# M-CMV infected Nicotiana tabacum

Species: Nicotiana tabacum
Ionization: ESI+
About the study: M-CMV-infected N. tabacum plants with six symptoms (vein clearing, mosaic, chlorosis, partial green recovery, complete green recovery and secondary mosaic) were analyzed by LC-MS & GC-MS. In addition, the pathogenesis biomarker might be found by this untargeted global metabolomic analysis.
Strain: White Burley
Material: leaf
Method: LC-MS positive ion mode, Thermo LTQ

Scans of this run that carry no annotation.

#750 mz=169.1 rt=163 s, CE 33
141.1;0.086
150.1;0.351
151.0;1.000
152.1;0.047

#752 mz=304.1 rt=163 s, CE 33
199.1;0.257
285.4;0.043
286.5;0.462
287.1;1.000

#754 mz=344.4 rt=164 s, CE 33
327.2;1.000

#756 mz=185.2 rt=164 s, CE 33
109.0;0.060
109.9;1.000
138.9;0.064
149.1;0.051
153.0;0.047
157.1;0.076
166.2;0.215
167.0;0.660
168.1;0.133

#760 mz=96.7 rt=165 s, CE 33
95.8;0.580
96.9;1.000

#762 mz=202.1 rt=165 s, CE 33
154.1;0.053
155.0;0.277
156.0;1.000
184.9;0.109

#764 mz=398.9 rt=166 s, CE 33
154.1;0.151
199.9;1.000

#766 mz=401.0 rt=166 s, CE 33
153.9;0.143
155.0;0.054
156.1;0.053
200.0;1.000
201.0;0.699
201.9;0.350

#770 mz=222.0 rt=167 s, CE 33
161.1;0.143
165.0;0.195
175.1;0.146
177.2;0.219
178.0;0.267
189.1;0.166
194.0;0.139
203.1;0.686
204.2;1.000
205.2;0.511

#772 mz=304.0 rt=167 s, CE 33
199.1;0.206
223.1;0.052
225.1;0.063
286.9;1.000

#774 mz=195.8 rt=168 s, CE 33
163.0;0.203
163.9;1.000
177.1;0.109
178.1;0.114

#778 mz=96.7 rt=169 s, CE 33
95.9;0.867
96.8;1.000

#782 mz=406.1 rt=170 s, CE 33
175.1;0.409
227.1;0.113
244.0;0.120
259.1;0.172
353.2;0.083
374.3;1.000
375.2;0.147

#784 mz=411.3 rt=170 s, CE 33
203.1;0.070
231.2;0.052
249.1;0.102
353.4;1.000
354.4;0.151

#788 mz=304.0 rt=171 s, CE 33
199.0;0.231
286.3;0.211
286.9;1.000

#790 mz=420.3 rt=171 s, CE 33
144.9;0.098
163.0;0.086
205.2;0.121
217.1;0.129
240.9;0.124
252.9;0.161
259.0;0.434
270.8;0.243
277.0;0.169
295.0;1.000

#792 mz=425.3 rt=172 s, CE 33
275.1;0.047
293.2;1.000
294.2;0.119

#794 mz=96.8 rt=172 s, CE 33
95.9;0.709
96.9;1.000

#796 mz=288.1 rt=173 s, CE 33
160.9;0.082
180.1;0.068
217.2;0.110
234.9;0.187
252.9;0.965
270.0;0.058
270.9;1.000

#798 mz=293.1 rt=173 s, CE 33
144.0;0.300
209.0;0.273
230.9;0.287
247.0;0.199
248.9;0.365
257.2;0.197
260.1;0.300
261.0;0.221
274.3;0.431
275.2;1.000

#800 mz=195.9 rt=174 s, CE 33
163.2;0.198
163.9;1.000
177.1;0.060
178.0;0.043
181.7;0.054

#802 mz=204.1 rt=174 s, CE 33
185.0;0.099
186.1;0.205
187.0;1.000

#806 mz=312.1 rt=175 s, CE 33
162.9;0.084
294.9;1.000

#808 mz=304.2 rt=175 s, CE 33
199.0;0.179
285.2;0.041
286.8;1.000

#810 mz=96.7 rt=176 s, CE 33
95.9;0.849
97.0;1.000

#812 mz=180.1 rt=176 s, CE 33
131.9;0.120
133.0;0.525
134.0;0.483
135.0;0.080
147.1;0.043
148.0;0.055
151.0;0.059
161.0;0.095
162.1;0.150
163.0;1.000

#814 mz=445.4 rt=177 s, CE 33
301.3;0.544
315.2;0.299
343.3;0.751
344.4;0.120
383.3;1.000
384.3;0.208
385.3;0.222
427.3;0.560
428.5;0.139
429.4;0.136

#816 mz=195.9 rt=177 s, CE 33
162.9;0.104
163.8;1.000
177.1;0.056
178.1;0.052
181.6;0.055

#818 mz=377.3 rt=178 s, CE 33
243.1;1.000
244.1;0.128
359.3;0.158

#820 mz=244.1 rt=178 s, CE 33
198.0;1.000
199.0;0.062
226.9;0.108

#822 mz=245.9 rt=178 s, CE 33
199.1;0.129
200.0;1.000
229.0;0.111

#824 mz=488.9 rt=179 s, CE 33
197.9;0.205
199.9;0.158
244.0;1.000
245.0;0.168
246.0;0.823

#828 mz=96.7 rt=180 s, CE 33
95.9;1.000
97.0;0.820

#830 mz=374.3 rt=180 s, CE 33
184.9;0.365
212.2;0.801
317.2;0.140
340.9;0.239
342.2;0.239
342.9;1.000
356.2;0.206
357.2;0.434
358.9;0.132
361.0;0.715

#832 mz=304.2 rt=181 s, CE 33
199.2;0.168
285.7;0.060
286.9;1.000

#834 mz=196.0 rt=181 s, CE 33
150.2;0.053
163.1;0.149
163.9;0.920
177.3;0.092
178.0;1.000

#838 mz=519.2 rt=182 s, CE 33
204.1;0.280
329.3;0.073
357.2;1.000
487.4;0.084

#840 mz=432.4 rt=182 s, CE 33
216.1;0.064
234.2;0.423
252.0;0.383
269.3;0.042
270.2;0.354
414.4;0.062
415.4;1.000

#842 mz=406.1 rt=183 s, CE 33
151.1;0.043
167.1;0.046
209.2;1.000
227.0;0.381
374.3;0.377
389.1;0.042

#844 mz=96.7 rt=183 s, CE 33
94.9;0.005
97.0;1.000

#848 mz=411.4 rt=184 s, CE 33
201.1;0.175
203.1;1.000
231.2;0.205
249.2;0.736
327.4;0.435
353.2;0.556
354.0;0.258
355.2;0.910
393.3;0.826
394.4;0.239

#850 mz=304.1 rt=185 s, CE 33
199.1;0.211
285.5;0.045
286.9;1.000

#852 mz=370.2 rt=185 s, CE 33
177.0;0.167
327.4;0.047
335.2;1.000
352.8;0.498

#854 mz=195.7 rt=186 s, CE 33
163.1;0.203
163.8;1.000
177.0;0.064
178.0;0.051
181.8;0.055

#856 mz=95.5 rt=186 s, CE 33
94.9;0.685
95.9;1.000

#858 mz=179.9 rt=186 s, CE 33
131.9;0.164
133.0;0.568
134.0;0.274
146.9;0.053
148.0;0.078
151.1;0.082
161.0;0.100
162.1;0.126
163.1;1.000

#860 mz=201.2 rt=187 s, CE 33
153.9;0.091
183.1;0.137
184.1;1.000

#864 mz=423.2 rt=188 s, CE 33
261.1;1.000
262.1;0.108

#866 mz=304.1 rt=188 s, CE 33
199.1;0.220
286.3;0.226
286.9;1.000

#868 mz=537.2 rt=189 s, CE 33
281.2;0.052
343.1;0.332
357.2;0.131
375.1;0.452
519.1;1.000

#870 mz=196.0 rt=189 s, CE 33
163.2;0.171
163.9;1.000
177.0;0.040
181.8;0.065

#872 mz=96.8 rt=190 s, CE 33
78.9;0.005
97.0;1.000

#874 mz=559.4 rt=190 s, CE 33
527.3;1.000
528.3;0.242
541.4;0.085

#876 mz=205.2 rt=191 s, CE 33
148.9;0.108
169.0;0.100
170.0;0.291
186.0;0.436
187.0;1.000
188.0;0.069

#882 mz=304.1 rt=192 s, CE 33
199.0;0.229
285.4;0.056
286.4;0.326
287.0;1.000

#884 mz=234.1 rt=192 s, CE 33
217.2;1.000

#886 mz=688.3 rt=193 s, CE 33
494.3;0.441
526.2;1.000
656.3;0.076

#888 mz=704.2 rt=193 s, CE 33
524.3;0.496
542.3;0.234
654.3;0.053
685.7;0.150
686.3;1.000

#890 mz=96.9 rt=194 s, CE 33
69.1;0.012
96.8;1.000

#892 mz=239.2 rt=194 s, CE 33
179.1;0.231
194.1;0.238
196.1;0.192
197.1;0.492
206.1;0.226
207.0;0.185
208.0;0.164
211.2;0.403
213.2;0.147
221.1;1.000

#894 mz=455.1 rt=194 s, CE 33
239.1;1.000

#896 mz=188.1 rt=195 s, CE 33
170.1;1.000

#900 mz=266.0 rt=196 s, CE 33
231.0;1.000

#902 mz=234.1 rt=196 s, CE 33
217.1;1.000

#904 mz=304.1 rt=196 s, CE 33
199.1;0.205
285.4;0.042
286.3;0.140
286.9;1.000

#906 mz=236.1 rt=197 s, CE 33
159.1;1.000
218.1;0.048
218.8;0.064

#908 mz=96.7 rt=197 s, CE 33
68.0;0.007
68.9;0.007
97.0;1.000

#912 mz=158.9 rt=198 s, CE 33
56.8;0.420
60.8;0.093
90.9;0.066
98.9;1.000
102.0;0.079
102.9;0.079
116.9;0.713
140.1;0.054
141.1;0.182
159.1;0.149

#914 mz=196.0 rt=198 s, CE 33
163.8;1.000
181.6;0.048

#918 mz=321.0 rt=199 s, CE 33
182.1;1.000
302.9;0.233

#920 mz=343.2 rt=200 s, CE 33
160.0;0.043
204.0;0.293
205.1;0.054
206.0;0.296
207.0;1.000
208.1;0.092
281.1;0.363
282.1;0.072
325.2;0.268
326.1;0.085

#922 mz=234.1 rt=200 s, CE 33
217.1;1.000

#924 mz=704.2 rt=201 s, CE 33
524.2;0.412
542.1;0.082
654.3;0.046
686.3;1.000

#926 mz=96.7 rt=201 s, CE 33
95.9;0.986
97.0;1.000

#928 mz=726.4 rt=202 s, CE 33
543.4;0.060
632.5;0.075
676.4;0.352
677.4;0.065
694.4;0.167
708.4;1.000
709.4;0.183

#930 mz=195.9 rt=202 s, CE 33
163.1;0.204
163.9;1.000
177.2;0.060
178.1;0.052
181.8;0.045

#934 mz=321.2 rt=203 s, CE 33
182.0;1.000
302.9;0.147

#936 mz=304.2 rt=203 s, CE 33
199.2;0.157
285.1;0.047
286.2;0.149
286.9;1.000

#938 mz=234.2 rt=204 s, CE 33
217.1;1.000

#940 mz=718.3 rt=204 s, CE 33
524.4;0.594
556.4;0.131
654.4;0.051
686.3;1.000

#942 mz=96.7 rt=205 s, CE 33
95.8;1.000
97.0;0.937

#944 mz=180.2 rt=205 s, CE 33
132.0;0.099
133.1;0.476
134.1;0.495
135.0;0.100
147.9;0.046
161.0;0.065
162.0;0.183
163.0;1.000

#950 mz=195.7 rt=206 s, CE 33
163.1;0.204
163.9;1.000
177.0;0.063
181.8;0.052

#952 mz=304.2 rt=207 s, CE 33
199.1;0.210
257.2;0.146
258.3;0.100
285.2;0.541
286.3;0.432
286.9;1.000

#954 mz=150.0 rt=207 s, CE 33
122.0;0.109
123.0;1.000

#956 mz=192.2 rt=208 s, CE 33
174.9;1.000

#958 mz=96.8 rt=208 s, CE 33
68.9;0.010
96.9;1.000

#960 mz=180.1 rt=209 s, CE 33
90.8;0.080
132.0;0.108
133.0;0.469
133.9;0.353
135.0;0.076
148.0;0.071
161.1;0.066
162.3;0.191
163.0;1.000

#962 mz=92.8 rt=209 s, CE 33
60.8;0.158
75.0;0.023
93.0;1.000

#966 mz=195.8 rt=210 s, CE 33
162.9;0.165
163.8;1.000
177.1;0.041
181.9;0.046

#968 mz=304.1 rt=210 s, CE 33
199.0;0.186
285.4;0.052
286.8;1.000

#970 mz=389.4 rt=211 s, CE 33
313.2;1.000
314.2;0.306
324.3;0.041
325.3;0.384
326.3;0.238
343.3;0.130
344.3;0.085
371.3;0.735
372.4;0.409

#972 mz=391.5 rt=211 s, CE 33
149.0;0.058
313.4;0.333
314.4;0.748
315.4;0.133
325.2;0.065
326.3;0.432
327.3;0.096
344.3;0.180
372.2;1.000
373.3;0.239

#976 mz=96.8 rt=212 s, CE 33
95.9;0.879
96.9;1.000

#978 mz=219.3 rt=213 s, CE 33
69.8;0.053
87.8;0.188
102.0;0.166
106.1;0.193
174.1;0.049
200.3;1.000
201.2;0.130

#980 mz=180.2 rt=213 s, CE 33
132.1;0.086
133.0;0.458
134.1;0.531
135.0;0.104
161.0;0.071
162.3;0.142
163.0;1.000

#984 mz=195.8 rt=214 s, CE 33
163.2;0.309
163.9;1.000
177.0;0.056
178.0;0.064
181.9;0.052

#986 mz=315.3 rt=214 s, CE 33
192.1;0.361
255.1;0.221
256.2;0.101
273.2;0.374
274.1;0.066
287.2;0.330
297.3;0.141
298.3;0.097
300.1;1.000
301.2;0.200

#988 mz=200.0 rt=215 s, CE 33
182.1;1.000

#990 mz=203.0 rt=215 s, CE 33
159.1;1.000
184.2;0.065
185.0;0.219

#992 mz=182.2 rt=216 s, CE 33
133.0;0.442
134.0;1.000
135.0;0.457
136.1;0.074

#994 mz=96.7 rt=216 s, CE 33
55.0;0.019
68.5;0.023
73.8;0.011
97.0;1.000

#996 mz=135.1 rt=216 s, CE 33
89.0;0.020
135.1;1.000

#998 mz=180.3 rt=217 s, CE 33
131.9;0.068
132.9;0.730
134.0;1.000
135.0;0.170

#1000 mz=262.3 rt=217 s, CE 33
200.2;1.000
201.2;0.115
244.3;0.108

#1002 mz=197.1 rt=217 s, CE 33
163.1;0.095
164.1;0.146
178.0;0.052
179.1;0.089
180.1;1.000

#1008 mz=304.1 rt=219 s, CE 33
199.0;0.256
285.2;0.102
286.4;0.503
287.0;1.000

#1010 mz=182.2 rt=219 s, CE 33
133.0;0.449
134.0;1.000
135.0;0.379
136.1;0.057

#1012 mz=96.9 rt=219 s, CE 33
95.9;1.000
96.9;0.942

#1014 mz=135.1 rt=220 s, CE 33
89.0;0.152
106.9;0.010
117.0;0.007
135.1;1.000

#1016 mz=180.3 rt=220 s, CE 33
132.1;0.102
133.1;0.872
134.0;1.000
135.1;0.188
161.1;0.040
162.1;0.050
163.1;0.215

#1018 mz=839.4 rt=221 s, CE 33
524.3;0.041
526.3;0.050
627.4;0.095
645.3;0.620
659.3;0.151
677.3;1.000
807.5;0.144

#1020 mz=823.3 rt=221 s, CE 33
629.4;0.191
643.5;0.477
661.3;1.000
805.2;0.078

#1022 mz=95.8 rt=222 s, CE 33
82.9;0.003
95.8;1.000

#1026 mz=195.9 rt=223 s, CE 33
163.0;0.245
163.9;1.000
177.2;0.064
178.1;0.057
181.6;0.055

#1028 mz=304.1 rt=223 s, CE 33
199.0;0.202
285.1;0.082
286.2;0.128
286.9;1.000

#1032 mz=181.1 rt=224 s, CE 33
132.1;0.062
133.1;0.662
134.0;1.000
135.0;0.217
149.0;0.045
162.1;0.049
162.9;0.261

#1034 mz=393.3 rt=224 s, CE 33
149.0;0.753
150.0;0.367
185.2;0.585
201.1;0.317
203.1;1.000
231.1;0.645
273.1;0.472
280.0;0.376
333.3;0.359
374.2;0.297
